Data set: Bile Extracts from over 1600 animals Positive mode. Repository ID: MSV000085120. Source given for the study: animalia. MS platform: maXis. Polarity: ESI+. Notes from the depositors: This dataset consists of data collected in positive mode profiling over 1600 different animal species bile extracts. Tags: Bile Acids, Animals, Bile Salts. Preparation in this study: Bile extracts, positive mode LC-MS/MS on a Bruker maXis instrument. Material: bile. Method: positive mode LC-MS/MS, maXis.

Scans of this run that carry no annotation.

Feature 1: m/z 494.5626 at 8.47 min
weak, up to 20%	184.8899,270.3121,242.2760,445.2950,491.3970,229.9953
strong, over 20%	494.5645

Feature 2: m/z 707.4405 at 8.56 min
strong, over 20%	639.4557,200.9502,357.1935,640.4612,358.2061,300.8920,226.9544,232.8981,641.4845,184.0583,158.9719,357.1416,368.8820,243.0912,357.1176,310.9201,336.9103,705.4466

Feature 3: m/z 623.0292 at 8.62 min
weak, up to 20%	413.9777,289.9438,331.9507,541.0090,415.9592,620.5104,216.9216,351.9584,411.9733,267.9403,373.9700
strong, over 20%	540.0061,623.0301,477.9960,475.9943,393.9641,455.9870,558.0179

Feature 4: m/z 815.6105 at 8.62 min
weak, up to 20%	200.9495,301.1426,425.3421,226.9566,302.1388,171.0052,413.1814,336.9246
strong, over 20%	413.2650,184.0712,414.2631

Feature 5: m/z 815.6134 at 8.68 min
weak, up to 20%	301.1377,270.9740,226.9482,413.1804,415.2793,185.0746,336.9318,425.3354,378.9221
strong, over 20%	413.2627,184.0727,414.2646,200.9518

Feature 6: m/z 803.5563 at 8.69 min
weak, up to 20%	414.2662,200.9504,184.0367,270.9669,425.3281,426.3430,463.8822,394.8806,404.9132,421.2848,532.9102,158.9661,185.0735,326.8944,186.0753
strong, over 20%	413.2649,184.0722,226.9525

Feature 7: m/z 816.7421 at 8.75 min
weak, up to 20%	226.9538,135.0040,270.9779,336.9294,310.9296,185.0718,415.2587,216.9235,420.9029,510.2548,413.1010,378.9226,478.8631
strong, over 20%	413.2640,184.0700,816.7336,414.2752,200.9483

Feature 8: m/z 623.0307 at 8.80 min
weak, up to 20%	216.9243,226.9456,540.9961,415.9763,158.9674,413.9741,200.9451,351.9608,270.9875,349.9656
strong, over 20%	623.0375,540.0084,477.9878,558.0173,475.9941,331.9507,393.9619,455.9791

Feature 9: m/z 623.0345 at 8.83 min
weak, up to 20%	455.9767,541.0172,289.9434,333.9492,475.9486,413.9797,168.0002
strong, over 20%	540.0078,623.0311,477.9900,216.9244,226.9525,393.9737,475.9954,558.0249,158.9629,331.9547,415.9663

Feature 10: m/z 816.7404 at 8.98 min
weak, up to 20%	270.9833,413.2634,336.9099,200.9601,216.9193,200.9383,623.4700,342.8224,574.5183,336.9460,342.8481,158.9314,135.0047,437.2008,184.0346
strong, over 20%	816.7377,226.9517,184.0709

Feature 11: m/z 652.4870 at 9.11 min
weak, up to 20%	244.9733,584.4078,226.9532,176.0683,200.9561,244.8339,320.8571,342.7334,234.1769,227.0757,242.9424,109.1039,200.9291,243.9010,325.3180,479.2786
strong, over 20%	584.4963,585.4968

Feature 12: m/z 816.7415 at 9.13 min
weak, up to 20%	574.5240,226.9529,184.0708,216.9278,270.9799,575.5106,134.9990,200.9502,158.9658,184.8870,243.9393,750.5831,494.2816,336.9307,478.2975,232.9141,276.9699
strong, over 20%	816.7390

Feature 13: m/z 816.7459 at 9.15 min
weak, up to 20%	226.9451,200.9491,574.5277,184.0720,143.9032,270.9806,575.5042,216.9247,218.9166,574.4453,352.8975,135.0032,574.4858,336.8541,462.8942,201.9557,320.8369
strong, over 20%	816.7417

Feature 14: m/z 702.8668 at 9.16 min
weak, up to 20%	294.9193,430.8921,430.9197,228.9557,201.9519,294.7962,319.2197,636.2281,158.9251,510.2893,554.3898,584.4913,346.9762,323.2898,637.2125
strong, over 20%	226.9500,362.9292,158.9604

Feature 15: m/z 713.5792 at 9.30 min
weak, up to 20%	318.2106,226.9535,510.2805,319.2253,200.9537,497.2820,314.9967,164.9223,711.4335,533.8812,510.2468,335.2169,454.1679,710.5944,318.1739,226.2524,525.8502
strong, over 20%	317.2055

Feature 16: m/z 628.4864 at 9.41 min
weak, up to 20%	226.9506,494.2907,218.9193,562.5190,200.9537,562.4891,158.9653,159.9694
strong, over 20%	560.4986,561.5074

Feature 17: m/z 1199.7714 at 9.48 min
weak, up to 20%	1197.7689,1197.6947,226.9461,362.9227,1197.6501,1113.2859,676.3642
strong, over 20%	1199.7689

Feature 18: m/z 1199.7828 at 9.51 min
weak, up to 20%	226.9502,430.9124,816.7373,362.9248,838.8303,531.8664,1197.7837,931.8840
strong, over 20%	1199.7789

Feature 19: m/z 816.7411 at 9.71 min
weak, up to 20%	216.9205,200.9548,158.9604,336.9262,135.0006,218.9192,413.2582,574.5017,269.9875,184.0682,575.5063,404.9137,420.8684,406.9513,472.8835
strong, over 20%	816.7366,226.9510,270.9787

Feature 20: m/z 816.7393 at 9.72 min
weak, up to 20%	226.9505,216.9215,200.9534,135.0005,270.9691,184.0748,336.9233,575.5177,342.8729,218.9149,158.9449,175.0285,158.9603,574.5092,410.8429,352.9138,420.8756
strong, over 20%	816.7415

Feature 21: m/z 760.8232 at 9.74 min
weak, up to 20%	226.9145,218.9167,336.2177,335.2181,757.6125,227.9582,270.9697,135.0051,294.9444,420.8867,362.9185,243.9835,299.1248
strong, over 20%	226.9509,216.9247,158.9610,352.8969,200.9517

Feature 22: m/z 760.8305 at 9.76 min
weak, up to 20%	158.9644,218.9225,200.9564,226.9069,184.0676,362.9309,294.9316,200.9382,420.8848,335.2073,490.8690,431.0354,286.9134,270.9770,556.8547
strong, over 20%	226.9485,216.9239,352.8973

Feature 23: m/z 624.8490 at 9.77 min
weak, up to 20%	540.0018,158.9619,623.0267,200.9534,621.9374,478.0012,340.3557,149.0176,218.9247,475.9965,352.8861,287.9507,284.9992,475.9626,558.0145
strong, over 20%	622.0269,226.9489,216.9244

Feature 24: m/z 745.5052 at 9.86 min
weak, up to 20%	686.4500,158.9617,686.3956,268.9437,216.9236,135.0014,218.9212,420.2250,317.2146,609.0037,200.8689,549.9647,210.0932
strong, over 20%	200.9524,685.4357,226.9517,336.9266,270.9735

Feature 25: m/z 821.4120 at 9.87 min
weak, up to 20%	817.7480,226.9535,818.7448,218.9245,158.9625,687.4427,686.3240,216.9230,494.2854,420.8805,687.4067,817.6761
strong, over 20%	685.4320,686.4333

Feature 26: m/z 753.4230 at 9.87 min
weak, up to 20%	687.4156,216.9167,158.9613,687.4621,711.3821,200.9533,495.2697,715.6092,218.9224,120.9791,685.2604,301.1076,394.8746,270.9753,106.9602
strong, over 20%	685.4355,686.4393,226.9484

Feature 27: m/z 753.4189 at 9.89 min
weak, up to 20%	709.3724,414.2716,336.9131,686.3586,404.9227,687.4101,226.9017,488.8170,355.9589,270.9758,294.9201
strong, over 20%	685.4346,686.4308,226.9494,413.2607,216.9222,158.9646,685.3230

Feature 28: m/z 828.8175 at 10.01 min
weak, up to 20%	420.8813,352.9013,270.9820,352.8804,362.9217,200.9545,826.7791,826.6627,218.9231,826.7349,430.9031,437.1931,294.9381,422.8854,107.9602,158.9584
strong, over 20%	226.9523,216.9217

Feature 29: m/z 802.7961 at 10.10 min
weak, up to 20%	362.9261,158.9615,301.1339,216.9234,362.9023,413.2068,396.9317,530.8661,189.0190,200.9195,264.2657,362.8680,244.9738
strong, over 20%	226.9521,413.2618,200.9524,414.2641,270.9807

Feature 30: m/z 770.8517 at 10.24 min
weak, up to 20%	158.9662,362.9249,294.9467,430.9129
strong, over 20%	226.9526

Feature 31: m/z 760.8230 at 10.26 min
weak, up to 20%	352.9018,218.9211,422.8829,270.9776,200.9505,420.8821,352.8640,285.0043,149.0194,294.9203,288.1565,135.0010,495.2943,185.0725,376.8954
strong, over 20%	226.9530,216.9237,158.9661

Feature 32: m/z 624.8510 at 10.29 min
weak, up to 20%	622.9977,200.9477,393.9734,218.9242,475.9851,477.9996,541.0122,415.9779,413.9818,311.2873,340.3384,329.9528
strong, over 20%	622.0261,216.9215,226.9479,623.0325,158.9662,539.9847

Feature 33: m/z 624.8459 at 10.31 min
weak, up to 20%	158.9628,477.9841,200.9551,218.9202,621.9088,539.9421,558.0188,311.2953,216.8827,340.3225,393.9574,286.9950
strong, over 20%	622.0306,226.9488,216.9174,623.0395,539.9979,622.9913

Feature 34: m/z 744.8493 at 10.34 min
weak, up to 20%	158.9682,201.9519,135.0009,404.9190,336.8578,338.9702,463.1918,339.9565,268.9664,413.2696,172.9812,218.9201,337.9065,158.0101
strong, over 20%	200.9509,270.9676,226.9506,336.9209

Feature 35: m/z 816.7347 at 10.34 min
weak, up to 20%	336.9251,158.9644,134.9965,406.9485,271.9625,216.9275,218.8666,284.9434,243.9443,271.9884,294.9348,158.9192,341.0423,175.9495
strong, over 20%	816.7398,270.9770,226.9507,200.9478

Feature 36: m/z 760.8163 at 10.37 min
weak, up to 20%	200.9440,158.9659,270.9749,362.9266,218.9214,420.8820,294.9431,226.9042,354.8890,217.1027,354.8344,288.0221,336.9139,227.9580,217.0121
strong, over 20%	226.9502,216.9228,352.8872

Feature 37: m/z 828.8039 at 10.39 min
weak, up to 20%	158.9681,270.9709,354.8877,438.1892,218.9035,226.9007,422.8756,284.9867,430.9199,488.8751,288.1725,352.8354
strong, over 20%	226.9506,216.9218,200.9556,352.9077,362.9297,420.8820

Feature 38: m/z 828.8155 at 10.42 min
weak, up to 20%	200.9545,826.7571,270.9789,420.8810,158.9655,430.8943,437.1765,294.9445,284.9945,362.8913,472.8879,488.8707,422.9542
strong, over 20%	226.9512,216.9209,218.9208,352.8970,362.9211

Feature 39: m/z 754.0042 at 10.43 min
weak, up to 20%	200.9544,295.9459,711.3561,430.9224,135.0011,158.9678,198.9769,344.9508,709.3212,159.9672,413.2370,274.9495,270.9729,362.9174,344.8647
strong, over 20%	226.9502,413.2683,216.9233

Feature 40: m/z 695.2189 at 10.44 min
weak, up to 20%	362.9264,294.9329,420.8806,270.9798,494.2787,285.0065,354.9004,353.9185,693.5687,488.8612,227.9594,691.5919
strong, over 20%	226.9492,216.9201,218.9198,200.9481,352.8910,158.9628

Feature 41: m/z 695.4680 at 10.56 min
weak, up to 20%	227.9528,218.9148,158.9637,270.9650,352.8888,354.8825,494.2866,421.8871,420.9001,200.9498,362.9253,692.5942,216.8830,353.8810,353.9112,495.2770
strong, over 20%	226.9513,216.9200

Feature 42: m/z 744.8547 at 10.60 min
weak, up to 20%	404.9185,158.9640,271.9833,269.9784,216.9375,218.9202
strong, over 20%	200.9514,336.9244,270.9745,135.0016,226.9485

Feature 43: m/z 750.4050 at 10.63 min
weak, up to 20%	712.3803,226.9453,270.9717,158.9609,200.9554,413.2588,135.0041,711.2487,216.9223
strong, over 20%	709.3788,711.3843,710.3857

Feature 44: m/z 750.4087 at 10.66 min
weak, up to 20%	712.3791,709.2630,226.9516,710.2999,270.9789,413.2640,750.4078,693.3530
strong, over 20%	709.3799,711.3784,710.3832

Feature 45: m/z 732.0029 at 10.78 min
weak, up to 20%	362.9217,430.9033,729.5485,226.9200,392.8768,294.9431,270.9760,420.8698,200.9448,392.9175,135.0062,729.6135,393.9197,352.8772,336.9348,222.8627
strong, over 20%	226.9535,158.9606

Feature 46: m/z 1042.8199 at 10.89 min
weak, up to 20%	634.8223,702.8712,634.8766,270.9678,135.0066,556.9219,284.9979,443.0138,294.8929,363.8861,568.8068
strong, over 20%	226.9496,362.9289,430.9141,566.8852,294.9413,158.9677,498.9007

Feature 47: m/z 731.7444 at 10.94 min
weak, up to 20%	158.9647,294.9417,256.9604,362.9174,430.9079,404.9056,252.9441,216.9182,729.6068,320.9621,270.9775,255.9754,299.1082,158.9361,392.8899,188.9562,392.9998
strong, over 20%	226.9507

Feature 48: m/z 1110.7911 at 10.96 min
weak, up to 20%	634.8875,566.8866,158.9649,294.9412,135.0011,566.8582,294.9137,702.8564,413.2643,362.8813,567.8976,498.8318,363.9130,431.9153
strong, over 20%	226.9512,430.9145,362.9255,498.8967

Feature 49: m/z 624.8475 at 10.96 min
weak, up to 20%	621.9359,623.0252,200.9500,540.0096,475.9942,413.9704,311.2938,218.9251,477.9856,510.2948,541.0026,135.0050,286.0210,284.9915
strong, over 20%	622.0198,226.9504,216.9216,158.9604

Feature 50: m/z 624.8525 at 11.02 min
weak, up to 20%	158.9633,623.0320,540.0026,149.0185,200.9528,270.9771,218.9253,477.9753,558.0049,393.9678,311.2744,622.9677,559.0009,352.9096,226.9126
strong, over 20%	622.0292,226.9540,216.9229

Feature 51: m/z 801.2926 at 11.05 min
weak, up to 20%	294.9452,414.2728,413.2044,326.9783,135.0055,256.9544,270.9778,413.1501,392.8873,460.8585,465.1931,158.9404,415.2784,393.1480
strong, over 20%	226.9504,413.2643,362.9230,430.9106

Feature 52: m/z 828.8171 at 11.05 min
weak, up to 20%	216.9267,270.9776,158.9646,352.8919,362.9252,200.9501,294.9334,336.9243,588.5368,284.9057,558.8531,498.8938,289.9201,351.0347,310.9426,218.9101,299.2453
strong, over 20%	226.9503

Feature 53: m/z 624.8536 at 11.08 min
weak, up to 20%	158.9648,216.9232,623.0105,540.0079,539.9636,558.0311,621.8674,200.9538,218.9223,477.9854,475.9837,621.9048,393.9737,125.9964,541.0159
strong, over 20%	622.0307,226.9535,623.0380

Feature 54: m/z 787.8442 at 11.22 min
weak, up to 20%	158.9644,244.9754,270.9798,175.0253,362.9198,294.9370,132.9889,461.1743,135.0053,312.0061,379.9237,314.9948,311.0108,381.9547,200.9403,184.0822
strong, over 20%	226.9508,243.9388

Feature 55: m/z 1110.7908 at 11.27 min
weak, up to 20%	200.9568,702.8649,566.8591,158.9633,431.9056,362.8509,298.0138,906.8279,498.8310,294.9307,432.9355,499.8904
strong, over 20%	226.9531,430.9185,362.9233,498.8966,634.8698,566.8984

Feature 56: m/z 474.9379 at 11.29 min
weak, up to 20%	472.2985,200.9498,158.9702,473.3026,473.3523,134.0209,270.9478
strong, over 20%	135.0014

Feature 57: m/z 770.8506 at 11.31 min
weak, up to 20%	158.9618,430.9160,294.9369
strong, over 20%	226.9504,362.9237

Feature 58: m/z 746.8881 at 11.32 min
weak, up to 20%	413.2661,158.9611,268.9294,271.9751,472.8736,268.9595,340.0344,216.9199,478.9326,474.9491,684.6627,341.0056,362.9255
strong, over 20%	200.9544,270.9784,226.9474,336.9289,134.9988

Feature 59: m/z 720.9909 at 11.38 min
weak, up to 20%	243.9429,717.6241,362.9291,158.9634,312.0414,314.9978,176.0578,270.9624,310.9944,379.9099,200.9539,134.9971,447.9060,312.9293,311.9219,430.9131,244.9756
strong, over 20%	226.9505

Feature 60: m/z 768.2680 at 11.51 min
weak, up to 20%	430.9149,294.9378,498.9020,158.9613
strong, over 20%	226.9524,362.9256

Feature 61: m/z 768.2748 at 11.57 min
weak, up to 20%	294.9359,498.8953,158.9660,430.8500,363.9195,566.8830,494.2855
strong, over 20%	226.9523,362.9249,430.9125

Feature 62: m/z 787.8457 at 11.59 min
weak, up to 20%	243.9433,158.9669,227.9544,312.0351,318.2757,362.9241,270.9762,244.9766,380.9617,243.9898,184.0708,177.0497,311.9323,355.0750,311.0096,294.9074,447.9079
strong, over 20%	226.9524

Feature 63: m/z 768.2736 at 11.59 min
weak, up to 20%	294.9390,498.9020,158.9624
strong, over 20%	226.9515,362.9255,430.9131

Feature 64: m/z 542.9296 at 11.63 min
weak, up to 20%	256.2678,134.0227,226.9479,202.9925,311.2885,284.2936,270.9748,158.9705,135.9857,191.0561,136.0030,118.9808
strong, over 20%	135.0031,200.9550

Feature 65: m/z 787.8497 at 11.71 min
weak, up to 20%	158.9499,310.9841,243.9347,135.0047,270.9776,311.9320,311.0102,244.9773,312.0417,380.9503,379.8952,380.9948,176.0662,294.9463,200.9538,404.1978
strong, over 20%	226.9477,362.9242

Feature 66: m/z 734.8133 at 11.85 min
weak, up to 20%	362.9189,294.9367,430.9196,158.9663,325.2174,463.1511,158.9389,362.8786,324.8959,464.9891,394.9492,270.9778,326.9585,392.8685,395.0001,256.9631,226.8614
strong, over 20%	226.9513

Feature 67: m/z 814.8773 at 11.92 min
weak, up to 20%	406.9494,134.9992,158.9666,474.9486,362.9264,336.9252,472.9082,447.8921,201.9588,338.9579,500.8178,542.8487,271.9893,681.1386
strong, over 20%	270.9762,226.9510,200.9499

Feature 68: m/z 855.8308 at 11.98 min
weak, up to 20%	158.9671,243.9415,430.9198,311.9108,447.9004,294.9467,312.0441,362.9013,362.9250,379.9128,227.9483,311.0102,244.9570,270.9853,404.9697,431.9172,270.9547
strong, over 20%	226.9536

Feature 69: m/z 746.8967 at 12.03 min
weak, up to 20%	413.2562,158.9645,134.9750,406.9496,709.4134,200.9077,404.9064,272.0446,301.1465,201.9430,156.0795,202.9943,269.9914
strong, over 20%	270.9744,226.9518,200.9534,336.9287,135.0024

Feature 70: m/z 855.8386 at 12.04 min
weak, up to 20%	362.9270,447.8905,294.9360,430.9332,200.9503,379.9079,312.0511,311.9282,244.9781,243.8992,311.0014,270.9755,174.9522,430.9062,309.9846
strong, over 20%	226.9506,243.9445,158.9652

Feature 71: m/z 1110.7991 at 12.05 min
weak, up to 20%	158.9642,702.8627,634.8915,294.9380,634.8552,702.8301,363.9273,226.9025,770.8608,270.9805,569.9669,567.8969,515.8948
strong, over 20%	430.9080,226.9528,362.9164,498.9033,566.8911

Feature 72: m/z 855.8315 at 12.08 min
weak, up to 20%	447.8949,362.9203,379.9136,430.9057,158.9700,243.9430,311.9306,294.9329,583.8939,200.9549,380.9578,135.0027,158.9500,406.9507,218.9107,498.8657,314.0193
strong, over 20%	226.9492

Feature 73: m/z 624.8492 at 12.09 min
weak, up to 20%	158.9626,200.9471,540.0178,558.0065,269.9319,539.9665,478.0010,270.9734,159.9614,621.4486,455.9845,510.2817,353.9417,415.9832
strong, over 20%	622.0300,226.9515,216.9209,623.0356

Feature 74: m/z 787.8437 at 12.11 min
weak, up to 20%	336.9315,200.9533,184.0698,362.9287,294.9380,311.9316,175.9544,134.9999,447.9093,270.9787,216.9178,107.9620,174.9541,379.9223
strong, over 20%	226.9513,243.9430,158.9651,244.9792
